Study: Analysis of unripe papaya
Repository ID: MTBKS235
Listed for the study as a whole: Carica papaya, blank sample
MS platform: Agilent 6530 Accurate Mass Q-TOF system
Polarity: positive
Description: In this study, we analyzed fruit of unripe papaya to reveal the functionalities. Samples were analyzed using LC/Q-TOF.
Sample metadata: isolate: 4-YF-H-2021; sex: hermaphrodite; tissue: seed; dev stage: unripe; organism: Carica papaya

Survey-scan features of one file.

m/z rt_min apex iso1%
110.008 11.17 1.2e4 -
127.023 11.46 7.0e3 -
141.957 11.50 1.2e4 -
922.010 11.53 4.9e3 -
168.049 11.55 4.4e3 -
97.968 11.56 4.1e3 -
158.963 11.78 6.7e3 -
127.071 11.95 8.1e3 -
125.985 12.26 4.2e3 -
177.029 13.63 4.6e3 21
337.086 13.63 6.3e3 20
353.060 13.63 4.9e3 -
163.058 13.63 4.7e3 -
332.131 13.64 6.8e4 16
315.105 13.64 2.3e4 16
169.041 13.64 7.1e3 -
383.079 13.65 4.3e3 35
135.043 13.65 4.2e3 -
298.094 13.72 2.0e4 -
127.023 13.73 5.5e3 -
205.095 13.85 2.5e4 -
188.068 13.87 1.4e4 -
371.214 14.33 5.1e3 26
418.240 14.41 1.3e5 22
346.146 14.84 1.1e4 18
307.079 15.11 5.2e3 19
130.158 15.25 1.2e4 -
272.183 15.31 7.5e3 -
392.188 15.56 5.7e3 -
371.141 15.83 4.4e3 23
376.097 15.84 4.4e3 -
256.188 15.90 2.0e5 -
257.191 15.91 3.1e4 11
406.167 15.91 2.4e4 23
227.089 15.91 1.0e4 -
388.250 16.18 6.5e3 -
372.199 16.26 5.0e3 23
322.119 16.34 4.3e3 25
306.043 16.37 5.0e3 -
105.032 16.39 9.9e3 -
276.023 16.39 1.4e4 -
220.058 16.40 4.2e4 13
238.069 16.40 8.5e5 12
260.050 16.40 5.0e4 13
301.064 16.40 4.6e3 -
497.105 16.41 3.5e4 30
734.161 16.41 2.0e4 53
142.030 16.41 5.7e3 -
513.077 16.41 5.7e3 27
750.138 16.41 9.5e3 41
249.054 16.41 8.6e3 -
257.058 16.41 6.4e3 -
88.039 16.41 1.2e4 6
194.079 16.41 7.4e3 -
529.049 16.41 6.1e3 -
393.074 16.41 4.5e3 -
151.035 16.42 1.3e4 -
116.033 16.42 6.2e3 -
123.043 16.42 4.3e3 -
159.543 16.42 5.2e3 -
508.125 16.48 6.2e3 27
328.710 16.51 6.3e3 -
328.209 16.53 1.6e4 11
432.276 16.57 6.5e3 27
136.074 16.61 4.1e4 -
246.175 16.74 5.4e3 12
476.301 16.91 5.0e3 28
292.079 16.91 4.4e3 -
266.172 17.05 1.3e4 37
531.337 17.05 9.8e3 35
246.175 17.10 1.1e4 36
491.343 17.10 8.2e3 34
252.084 17.16 1.1e4 16
246.176 17.26 7.6e4 32
491.346 17.27 8.0e4 29
922.010 17.27 1.6e4 18
492.356 17.34 4.4e3 -
247.184 17.40 2.1e4 8
491.343 17.45 1.8e4 34
246.176 17.46 1.6e4 35
478.357 17.47 6.0e3 -
407.286 17.49 4.6e3 -
238.178 17.49 1.4e6 32
475.349 17.49 8.4e5 31
220.167 17.49 7.0e3 24
192.064 17.53 5.9e3 16
127.071 17.58 7.1e3 -
238.178 17.65 9.3e5 33
475.349 17.65 8.9e5 33
220.167 17.65 4.6e3 -
252.156 17.73 7.4e3 -
360.101 17.79 4.6e3 20
355.146 17.80 1.1e4 19
376.075 17.80 4.3e3 17
475.349 17.84 2.8e5 29
374.141 18.05 6.4e3 20
245.670 18.19 4.3e3 23
245.168 18.20 1.2e4 -
251.186 18.22 1.0e4 30
501.363 18.24 4.7e3 41
183.183 18.29 5.6e3 -
270.204 18.29 5.7e3 24
168.047 18.31 7.1e3 18
239.186 18.38 1.5e4 9
477.364 18.38 1.3e4 35
251.184 18.38 5.7e3 26
239.688 18.39 5.0e3 -
457.117 18.64 4.3e4 23
254.191 18.65 4.2e3 49
252.084 18.82 2.9e4 15
182.189 18.84 8.3e3 16
922.010 18.92 1.0e4 18
323.105 18.95 5.0e3 19
149.043 19.24 5.0e3 -
180.157 19.62 5.7e3 -
346.074 19.62 4.1e3 -
163.131 19.62 1.0e5 10
89.059 19.63 1.0e4 -
107.069 19.64 2.3e4 -
101.095 19.65 4.9e3 -
241.201 19.78 4.4e3 32
207.156 20.14 7.4e3 15
493.359 20.20 4.3e3 34
922.010 20.72 1.6e4 26
171.147 21.03 6.6e3 -
186.219 21.07 6.3e3 17
127.071 21.11 8.9e3 -
151.033 21.48 5.3e3 -
188.198 22.01 6.4e3 -
175.095 22.06 4.7e3 -
143.068 22.08 4.7e3 -
922.010 22.37 1.9e4 -
163.133 22.40 4.2e3 -
151.034 22.40 4.9e3 -
226.177 22.86 5.3e3 21
244.189 22.86 8.4e3 16
59.049 23.47 5.1e3 -
115.110 23.47 4.8e3 -
191.162 23.48 1.3e4 -
261.107 23.53 4.6e3 -
115.075 23.70 4.9e3 11
221.136 23.70 4.4e3 -
922.010 23.86 7.5e3 -
261.110 23.90 2.4e4 -
239.128 23.91 4.7e4 -
151.035 23.91 5.1e3 -
270.170 23.91 4.2e3 20
164.077 24.00 9.1e3 12
262.111 24.00 4.2e3 -
261.107 24.24 5.8e4 15
277.081 24.24 1.1e4 -
239.126 24.25 2.5e5 14
59.049 24.25 2.3e4 5
163.074 24.26 1.9e5 11
117.090 24.26 2.8e4 8
270.167 24.27 9.0e3 18
241.131 24.35 5.8e3 -
222.167 24.38 7.9e3 -
163.126 24.38 6.7e3 -
205.141 24.39 3.4e4 13
87.043 24.39 1.4e4 7
163.128 24.46 5.3e3 -
228.193 24.73 3.0e4 16
274.271 24.77 3.8e4 18
192.136 24.86 4.3e3 -
230.245 24.89 8.4e3 20
237.110 24.95 6.6e3 19
223.061 25.30 4.7e3 25
237.109 25.32 2.2e4 -
254.136 25.32 4.6e3 -
158.152 25.33 1.8e4 13
115.074 25.34 1.2e4 -
272.255 25.35 4.4e3 -
249.202 25.48 5.9e3 15
151.033 25.63 5.0e3 -
922.010 25.73 2.0e4 -
239.126 25.91 7.6e3 -
127.059 26.03 6.3e3 -
239.103 26.03 6.3e3 -
163.058 26.03 6.0e3 -
151.019 26.03 4.2e3 -
267.120 26.08 7.8e3 -
409.158 26.09 1.2e4 24
110.007 26.09 7.7e3 -
431.213 26.09 5.5e3 -
387.177 26.09 1.8e5 23
404.203 26.09 1.8e5 23
418.218 26.09 3.4e4 28
425.132 26.09 1.7e4 26
445.229 26.09 1.6e4 34
105.069 26.09 4.9e3 -
513.240 26.10 6.7e3 -
121.064 26.10 4.9e3 -
178.120 26.11 4.9e3 -
163.073 26.14 5.9e3 -
230.245 26.23 2.8e4 18
239.126 26.23 7.1e3 -
151.033 26.26 4.7e3 -
387.176 26.57 9.0e3 25
110.008 26.70 7.4e3 -
318.297 26.79 1.4e4 -
223.094 26.92 4.8e3 -
149.022 26.93 6.4e3 12
177.052 26.94 1.2e4 -
302.302 27.08 5.7e4 21
329.002 27.19 1.2e4 -
330.999 27.20 4.6e3 15
258.276 27.21 1.1e4 20
327.004 27.21 1.3e4 -
219.193 27.61 1.3e4 -
107.069 27.61 6.4e3 -
236.219 27.62 4.4e3 -
922.010 27.65 1.5e4 23
432.241 27.74 2.9e4 -
446.251 27.74 9.6e3 31
415.210 27.75 3.4e4 29
432.235 27.76 3.4e4 -
129.126 27.98 1.3e4 -
111.116 27.98 7.1e3 15
520.335 28.10 2.9e4 31
200.170 28.59 4.5e3 17
199.167 28.62 3.0e4 -
111.116 28.62 2.0e4 12
285.152 28.64 4.1e3 -
454.289 28.79 5.7e3 -
163.130 28.85 4.7e3 -
496.335 28.92 1.8e4 30
231.157 28.96 1.6e4 -
127.071 29.05 8.1e3 -
304.297 29.17 4.6e4 24
223.062 29.21 4.6e3 -
297.080 29.23 5.3e3 -
522.351 29.26 5.7e3 37
330.334 29.40 1.3e5 21
515.362 29.45 6.0e3 50
270.313 29.46 9.3e3 -
493.350 29.52 8.2e3 -
493.356 29.54 8.5e3 58
286.311 29.54 9.2e3 22
493.348 29.57 6.4e3 -
239.129 29.57 5.2e3 -
471.337 29.62 1.1e4 52
522.351 29.65 4.7e4 29
449.324 29.71 1.4e4 48
427.310 29.80 1.6e4 49
267.157 29.81 9.7e3 -
405.297 29.90 1.3e4 15
405.799 29.91 6.2e3 -
748.535 30.01 8.8e3 37
704.509 30.10 8.7e3 42
404.276 30.10 6.7e3 -
418.291 30.11 4.2e3 -
660.483 30.20 8.0e3 42
616.457 30.30 8.0e3 37
356.348 30.39 1.0e4 28
402.353 30.40 1.6e4 24
207.171 30.42 5.7e3 -
572.431 30.43 9.5e3 34
226.213 30.48 6.2e3 21
528.405 30.52 1.0e4 39
267.170 30.55 5.1e3 -
279.228 30.57 6.2e3 22
484.379 30.63 1.1e4 34
366.333 30.71 5.9e3 30
440.353 30.74 1.2e4 -
396.328 30.84 1.0e4 -
327.074 30.85 9.2e3 20
352.302 30.93 7.5e3 -
428.369 30.96 4.7e3 32
308.276 30.96 5.8e3 -
247.224 31.03 4.5e3 22
452.317 31.17 1.2e5 24
332.328 31.21 1.2e4 27
284.328 31.23 1.0e4 -
311.161 31.30 4.8e3 31
295.224 31.32 4.1e3 28
358.364 31.60 1.3e5 24
298.177 31.64 6.3e3 23
295.223 31.72 5.0e3 -
259.188 31.99 9.9e3 17
368.349 32.06 5.1e3 29
326.374 32.07 4.9e3 24
389.108 32.09 9.9e3 41
163.073 32.09 2.1e4 14
371.097 32.09 1.7e4 38
297.079 32.09 9.3e3 -
374.192 32.11 5.8e3 32
343.150 32.12 1.5e4 -
360.177 32.13 5.7e3 -
163.130 32.14 5.5e3 -
239.126 32.21 6.4e3 -
922.010 32.29 2.0e4 -
121.051 32.29 4.4e3 -
419.316 32.32 5.0e3 -
419.314 32.38 5.0e3 -
340.390 32.44 4.9e4 26
430.384 32.45 9.3e3 31
228.229 32.48 2.4e4 18
273.182 32.54 1.1e4 -
301.138 32.65 9.2e3 -
310.198 32.65 4.6e3 -
281.162 32.66 4.9e3 -
279.157 32.67 2.2e5 17
149.022 32.67 1.1e5 9
205.084 32.67 7.2e4 13
317.112 32.67 5.0e3 18
400.374 32.98 4.8e3 -
418.292 33.01 4.9e3 -
312.359 33.16 2.5e4 25
254.245 33.27 5.4e4 18
370.197 33.28 1.8e4 -
371.201 33.30 4.7e3 -
261.107 33.52 4.4e3 22
369.122 33.55 5.5e3 -
556.437 33.59 5.2e3 -
254.245 33.60 6.6e3 -
512.411 33.70 5.1e3 -
468.385 33.82 7.6e3 -
424.359 33.91 1.0e4 37
403.229 33.92 7.5e4 23
426.214 33.92 5.0e3 -
461.281 33.92 4.3e3 -
434.271 33.92 2.0e4 -
425.211 33.93 1.8e4 -
329.156 33.93 1.4e4 -
441.184 33.93 8.1e3 -
435.275 33.94 5.4e3 17
289.235 33.99 1.1e4 -
306.262 34.01 6.0e3 -
380.333 34.01 1.4e4 22
363.307 34.01 4.4e3 30
319.281 34.05 9.4e3 29
336.308 34.06 2.1e4 22
281.263 34.06 5.9e3 -
304.246 34.09 1.1e4 24
280.260 34.09 2.6e4 -
287.219 34.09 1.0e4 20
111.116 34.09 5.1e3 -
199.167 34.09 1.4e4 17
275.255 34.13 9.6e3 -
292.281 34.13 6.8e3 22
520.265 34.30 4.3e3 41
507.252 34.30 6.2e3 -
489.222 34.31 3.6e4 37
506.249 34.31 1.8e4 -
547.275 34.31 1.1e4 45
339.228 34.35 6.3e3 -
388.389 34.37 1.6e4 -
427.302 34.38 6.8e3 27
389.393 34.38 4.9e3 17
280.260 34.39 6.3e3 -
463.126 34.52 4.3e3 41
239.126 34.55 7.1e3 -
268.260 34.57 1.2e4 -
391.281 34.58 4.4e3 -
922.010 34.66 1.1e4 -
340.392 34.67 6.4e4 25
352.317 34.72 4.3e3 -
177.125 34.88 5.7e3 -
279.157 34.91 4.8e3 -
350.322 35.12 5.5e3 28
256.261 35.26 3.4e4 17
420.210 35.33 1.3e4 27
398.229 35.34 3.7e5 24
436.184 35.34 8.1e3 26
456.282 35.35 2.6e4 31
149.021 35.35 2.2e4 -
498.292 35.35 5.0e3 -
502.405 35.47 5.8e3 -
311.162 35.57 4.1e3 26
663.448 35.65 5.5e3 -
391.281 35.67 5.2e3 -
327.250 35.69 5.5e3 28
419.311 35.69 6.8e4 29
488.390 35.69 5.7e4 27
727.595 35.70 4.8e3 52
332.286 35.75 4.3e3 -
368.422 35.77 5.2e5 26
331.281 35.77 2.0e4 -
313.271 35.77 7.0e3 -
283.280 35.82 3.9e4 -
282.277 35.83 2.0e5 -
284.285 35.83 4.8e3 16
291.193 35.85 9.6e3 -
179.068 35.86 1.1e4 11
149.022 35.86 5.1e3 12
239.126 36.06 5.7e3 -
163.073 36.16 5.3e3 -
270.277 36.16 5.5e3 23
512.498 36.45 4.4e3 38
554.170 36.47 5.0e3 55
452.374 36.55 8.6e3 -
417.364 36.66 5.9e3 -
208.167 36.66 4.3e3 -
226.177 36.67 2.5e4 16
444.377 36.67 9.1e3 31
408.362 36.71 4.8e3 -
364.339 36.77 4.6e3 24
432.189 36.77 4.5e3 -
444.376 36.97 1.2e4 -
